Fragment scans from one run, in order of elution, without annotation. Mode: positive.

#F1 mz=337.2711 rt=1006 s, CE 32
218.8674: 100
202.8739: 83
220.8834: 75
308.9816: 53
290.9670: 53
258.8626: 26
219.8730: 23
203.8792: 21
308.9027: 21
242.9041: 19

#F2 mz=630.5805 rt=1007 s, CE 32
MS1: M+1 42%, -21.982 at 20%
630.5818: 100
70.0594: 4
612.6077: 3
264.2681: 2
80.9481: 1
298.0452: 1
232.1721: 1
245.2839: 1

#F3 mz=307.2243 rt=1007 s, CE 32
278.8519: 100
220.8853: 79
218.8660: 53
202.8736: 50
222.8829: 43
279.8495: 32
90.9768: 32
204.8746: 31
221.8809: 28
219.8703: 23

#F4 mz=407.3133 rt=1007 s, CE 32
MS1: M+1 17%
407.3152: 100
80.9477: 7

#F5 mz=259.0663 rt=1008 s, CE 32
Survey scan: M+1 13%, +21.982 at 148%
215.0401: 100
245.0507: 98
185.0297: 30
197.0277: 13
218.8694: 12
227.0480: 12
167.0202: 11
219.8741: 11
201.0244: 7
82.9450: 6

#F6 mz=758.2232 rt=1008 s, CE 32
299.0617: 100
359.0286: 45
73.0469: 36
167.0552: 29
149.0450: 25
184.0745: 24
225.0430: 23
281.0516: 23
239.0969: 23
429.0939: 20

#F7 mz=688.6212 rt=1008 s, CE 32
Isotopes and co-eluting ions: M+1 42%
688.6279: 100
80.9484: 4
302.7941: 4
462.4434: 2
146.0314: 2

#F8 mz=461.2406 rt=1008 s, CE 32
194.9793: 100
341.3066: 71
166.9849: 49
80.9480: 39
150.9907: 26
247.0449: 22
359.2064: 18
415.2426: 17
56.0066: 15
203.0248: 15

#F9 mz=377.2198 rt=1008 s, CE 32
296.9541: 100
302.7869: 55
331.1749: 51
349.4081: 50
278.9433: 46
80.9481: 44
202.8716: 40
218.8681: 33
314.9659: 30
321.3763: 27

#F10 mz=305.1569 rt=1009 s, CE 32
305.1578: 100
220.8838: 34
218.8681: 24
202.8733: 19
219.8750: 9
67.9351: 8
290.9629: 8
201.8659: 8
203.8802: 7
234.8995: 5

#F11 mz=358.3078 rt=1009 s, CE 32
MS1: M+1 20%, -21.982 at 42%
358.3083: 100

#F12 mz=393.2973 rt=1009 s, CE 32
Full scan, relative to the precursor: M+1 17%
393.3019: 100
80.9480: 8
334.7846: 4

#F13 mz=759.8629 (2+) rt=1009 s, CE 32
184.0734: 100
598.8915: 72
439.9155: 28
599.8942: 28
757.8679: 18
299.0620: 16
600.8945: 10
405.8776: 10
301.0616: 9
435.9162: 9

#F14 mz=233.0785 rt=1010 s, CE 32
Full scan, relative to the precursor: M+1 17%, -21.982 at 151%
233.0746: 100
124.9706: 20
106.9599: 20
219.0254: 13
175.0294: 11
104.9641: 10
157.0167: 10
144.1013: 10
185.9854: 9
144.0747: 9

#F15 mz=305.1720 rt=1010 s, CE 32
220.8840: 100
218.8684: 74
202.8730: 57
219.8737: 29
290.9627: 27
201.8663: 24
67.9351: 21
234.8990: 17
203.8792: 15
51.9404: 11

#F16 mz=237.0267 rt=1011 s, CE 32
223.0636: 100
108.9592: 33
207.0672: 20
106.9442: 18
73.0467: 16
209.0297: 10
107.0513: 9
82.9442: 9
71.0484: 8
222.9520: 8

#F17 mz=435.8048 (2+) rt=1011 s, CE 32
184.0734: 100
426.7990: 32
427.3009: 17
86.0961: 12
426.3011: 10
435.8059: 9
258.9999: 8
264.2692: 7
262.2536: 5
81.0703: 4

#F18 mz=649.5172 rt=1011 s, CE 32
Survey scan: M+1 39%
649.5190: 100
80.9480: 3
264.2707: 3
357.1392: 2
60.0441: 1

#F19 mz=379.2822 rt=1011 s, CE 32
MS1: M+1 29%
379.2869: 100
266.9610: 25
80.9474: 20
333.1722: 19
347.1716: 16
248.9475: 14
302.7934: 9
222.9690: 9
204.9593: 8
216.7766: 8

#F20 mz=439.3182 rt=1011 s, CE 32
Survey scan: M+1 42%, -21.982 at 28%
439.3207: 100
184.0741: 3
80.9480: 2
413.7902: 1

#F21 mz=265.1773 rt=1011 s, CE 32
74.9374: 100
206.8685: 98
224.8810: 77
208.8842: 77
72.9375: 71
227.9528: 67
80.9481: 56
190.8732: 51
106.9602: 45
57.9351: 44

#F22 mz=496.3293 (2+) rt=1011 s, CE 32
496.3343: 100
270.9567: 31
453.8935: 30
271.9586: 26
467.9053: 20
105.0330: 20
184.0735: 15
80.9479: 15
269.9569: 12
104.1072: 12

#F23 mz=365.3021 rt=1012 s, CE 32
336.9319: 100
218.8682: 56
202.8730: 28
220.8825: 20
318.9200: 17
337.9339: 16
80.9476: 12
219.8727: 7
138.0545: 6

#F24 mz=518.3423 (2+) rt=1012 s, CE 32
235.9770: 100
518.3467: 74
261.9258: 36
348.1026: 36
279.9363: 31
260.9271: 24
105.0331: 21
253.9870: 19
80.9478: 18
217.9655: 15

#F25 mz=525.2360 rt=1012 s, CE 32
268.9592: 100
105.0337: 52
286.9700: 29
381.0830: 29
224.9694: 21
222.9541: 20
240.9640: 18
242.9803: 18
196.9745: 17
249.0424: 10

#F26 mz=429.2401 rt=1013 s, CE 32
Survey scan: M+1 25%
173.0420: 100
397.2944: 72
285.1677: 41
80.9478: 31
155.0325: 29
359.0293: 28
73.0468: 15
91.0560: 10
230.0982: 9
125.1441: 9

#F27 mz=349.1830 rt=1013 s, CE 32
349.1827: 100
272.9811: 6
320.9550: 3
200.8781: 3
302.9458: 3
216.8712: 2
218.8908: 2
139.0168: 2
80.9471: 1
302.7752: 1

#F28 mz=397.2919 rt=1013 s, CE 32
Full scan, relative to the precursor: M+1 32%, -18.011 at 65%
173.0418: 100
285.1691: 51
155.0314: 49
80.9482: 19
312.2148: 11
191.0525: 9
71.0856: 9
107.0840: 9
113.9632: 8

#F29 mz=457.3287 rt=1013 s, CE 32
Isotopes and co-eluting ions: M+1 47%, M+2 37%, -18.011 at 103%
80.9481: 100
114.1401: 47
68.2362: 44
88.4570: 44
67.7983: 41

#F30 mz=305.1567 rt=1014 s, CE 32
305.1578: 100
220.8840: 33
218.8685: 27
202.8732: 20
219.8758: 9
290.9622: 8
201.8661: 7
67.9349: 7
203.8801: 7
234.9000: 6

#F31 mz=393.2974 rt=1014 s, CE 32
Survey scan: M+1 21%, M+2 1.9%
393.2978: 100
281.1731: 3

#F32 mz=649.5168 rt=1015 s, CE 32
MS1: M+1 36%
649.5198: 100
264.2688: 21
252.2712: 5
265.2727: 4
155.9223: 2
282.2749: 2
638.2812: 2
80.9483: 2
253.2697: 2
98.0257: 2

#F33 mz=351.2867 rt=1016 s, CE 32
322.9562: 100
202.8731: 72
218.8680: 68
220.8840: 68
304.9417: 67
203.8792: 16
219.8718: 15
340.9611: 15
274.9779: 13
80.9480: 13

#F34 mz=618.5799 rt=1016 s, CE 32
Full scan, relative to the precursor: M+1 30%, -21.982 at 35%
618.5831: 100
80.9483: 2
264.2707: 2
339.2566: 1
545.8147: 1
119.0906: 1
76.0085: 1

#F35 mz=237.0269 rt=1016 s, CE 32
223.0640: 100
108.9593: 37
207.0680: 21
106.9438: 20
73.0468: 19
107.0519: 12
82.9446: 10
71.0487: 9
207.0293: 8
191.0212: 7

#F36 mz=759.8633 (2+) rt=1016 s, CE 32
184.0734: 100
598.8908: 82
439.9172: 27
599.8934: 24
757.8718: 17
596.8925: 13
405.8737: 10
920.8214: 9
584.8981: 8
600.8856: 8

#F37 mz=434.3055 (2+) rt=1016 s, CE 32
425.3004: 100
425.8043: 39
184.0739: 35
256.0022: 29
237.0802: 23
80.9479: 13
262.2500: 12
302.7874: 11
158.9642: 10
250.1226: 10

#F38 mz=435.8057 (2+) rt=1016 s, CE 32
184.0733: 100
426.7992: 43
427.2972: 19
86.0964: 11
426.3046: 10
259.0030: 10
435.8082: 10
262.2537: 8
125.0000: 5
251.1219: 5

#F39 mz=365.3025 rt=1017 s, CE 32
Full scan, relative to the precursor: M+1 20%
365.3028: 100
336.9313: 23
218.8681: 13
318.9193: 10
202.8740: 9
220.8828: 4
337.9308: 4
80.9479: 3
138.0548: 2
219.8672: 2

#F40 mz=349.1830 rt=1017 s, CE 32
349.1825: 100
272.9817: 7
320.9577: 4
302.9456: 3
218.8882: 2
200.8784: 2
216.8721: 2
139.0148: 1
80.9476: 1
224.7577: 1

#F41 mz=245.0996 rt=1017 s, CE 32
245.0979: 100
198.9692: 31
218.8677: 26
201.0252: 20
105.0333: 18
220.8833: 17
184.9510: 16
151.9228: 16
231.0419: 15
203.8821: 14

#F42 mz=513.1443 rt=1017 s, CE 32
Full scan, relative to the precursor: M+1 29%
513.1432: 100
57.0123: 3
57.0179: 2
80.9468: 2
302.8034: 2
340.6745: 2
443.4348: 2
217.9405: 2
151.9553: 2
73.9174: 1

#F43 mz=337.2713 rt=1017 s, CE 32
218.8665: 100
220.8843: 79
202.8735: 77
290.9651: 63
308.9787: 59
201.8644: 25
258.8665: 24
242.9036: 21
219.8723: 20
203.8788: 20

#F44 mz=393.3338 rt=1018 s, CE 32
281.1697: 100
80.9476: 48
266.9818: 45
56.9384: 30
106.0551: 26

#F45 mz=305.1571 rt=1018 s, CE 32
305.1582: 100
220.8841: 30
218.8685: 25
202.8737: 19
219.8762: 10
201.8659: 8
290.9635: 8
67.9351: 7
203.8791: 6
234.9004: 5

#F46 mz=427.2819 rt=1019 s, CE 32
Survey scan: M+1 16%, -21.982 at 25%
427.2823: 100
301.1429: 3
80.9479: 2
315.1613: 2
184.0751: 2
171.0042: 1

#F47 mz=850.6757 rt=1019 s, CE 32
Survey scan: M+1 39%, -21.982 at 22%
850.6757: 100
184.0738: 9
484.3250: 3
86.0967: 1
330.4079: 1
125.0012: 1
302.8019: 1
155.0723: 1

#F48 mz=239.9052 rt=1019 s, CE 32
90.9770: 100
147.9907: 69
89.0596: 35
175.9856: 23
193.9961: 22
200.8947: 19
105.0341: 19
211.9894: 18
131.1175: 18
127.9574: 14

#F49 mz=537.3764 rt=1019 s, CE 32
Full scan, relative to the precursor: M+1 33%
537.3762: 100
80.9485: 17
225.1107: 9
302.7964: 9
113.9452: 9
298.2679: 9

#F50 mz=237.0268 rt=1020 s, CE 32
223.0638: 100
108.9593: 44
73.0469: 21
106.9436: 21
207.0675: 20
107.0511: 11
71.0485: 9
148.9735: 8
82.9443: 8
91.0567: 8

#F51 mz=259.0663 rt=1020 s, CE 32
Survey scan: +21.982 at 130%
215.0403: 100
245.0507: 97
185.0296: 31
197.0297: 15
219.8751: 14
218.8682: 13
227.0483: 10
167.0198: 9
201.0244: 9
203.1060: 8

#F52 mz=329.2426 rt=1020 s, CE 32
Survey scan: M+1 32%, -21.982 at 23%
329.2432: 100
98.9843: 10
174.9925: 2
294.9561: 1
176.9899: 1
282.9365: 1
300.9473: 1
208.8856: 1
80.9477: 1
144.9949: 1

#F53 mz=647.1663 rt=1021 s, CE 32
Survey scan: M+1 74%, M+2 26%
647.1680: 100
264.2715: 40
287.2350: 11
302.7405: 9
302.8106: 9
270.2335: 8

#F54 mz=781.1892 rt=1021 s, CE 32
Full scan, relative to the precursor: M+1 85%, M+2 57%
781.1849: 100
118.1227: 12
184.0740: 12
146.9812: 10
86.0963: 9
598.5180: 7
481.2890: 6

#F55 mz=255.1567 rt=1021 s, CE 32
255.1578: 100
80.9481: 30
241.0375: 27
212.8807: 26
87.0802: 22
189.0062: 22
196.9568: 18
174.9906: 15
76.9326: 14
223.0951: 14

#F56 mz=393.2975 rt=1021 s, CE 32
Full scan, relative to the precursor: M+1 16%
393.3010: 100
281.1731: 3
302.8009: 2

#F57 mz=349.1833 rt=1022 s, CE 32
349.1828: 100
272.9820: 8
320.9603: 4
200.8785: 3
302.9474: 3
216.8741: 3
139.0150: 2
218.8916: 2
80.9472: 1
118.0411: 1

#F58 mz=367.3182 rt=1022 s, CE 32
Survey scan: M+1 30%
139.0584: 100
338.9301: 88
138.0548: 85
335.1754: 44
80.9481: 41
320.9279: 38
220.8688: 36
168.0645: 35
169.0688: 29

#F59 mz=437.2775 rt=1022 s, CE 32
359.2074: 100
341.1933: 96
80.9476: 54
189.0056: 52
427.8015: 46
341.2821: 37
184.0714: 36
377.2140: 34
302.8025: 33
174.9891: 33

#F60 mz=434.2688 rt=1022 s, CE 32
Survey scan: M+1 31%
425.2980: 100
434.2653: 99
237.0817: 92
80.9479: 61
90.9765: 41
86.0965: 39
425.8042: 38
256.0030: 38
79.8771: 33
71.9290: 32

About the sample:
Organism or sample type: Homo sapiens
Mass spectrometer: Thermo Q Exactive HF-X Orbitrap
Preparation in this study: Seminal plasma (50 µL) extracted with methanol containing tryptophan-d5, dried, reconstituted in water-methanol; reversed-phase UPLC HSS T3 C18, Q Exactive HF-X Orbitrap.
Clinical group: low semen quality
Material: seminal plasma
Birth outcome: Live birth
Sample: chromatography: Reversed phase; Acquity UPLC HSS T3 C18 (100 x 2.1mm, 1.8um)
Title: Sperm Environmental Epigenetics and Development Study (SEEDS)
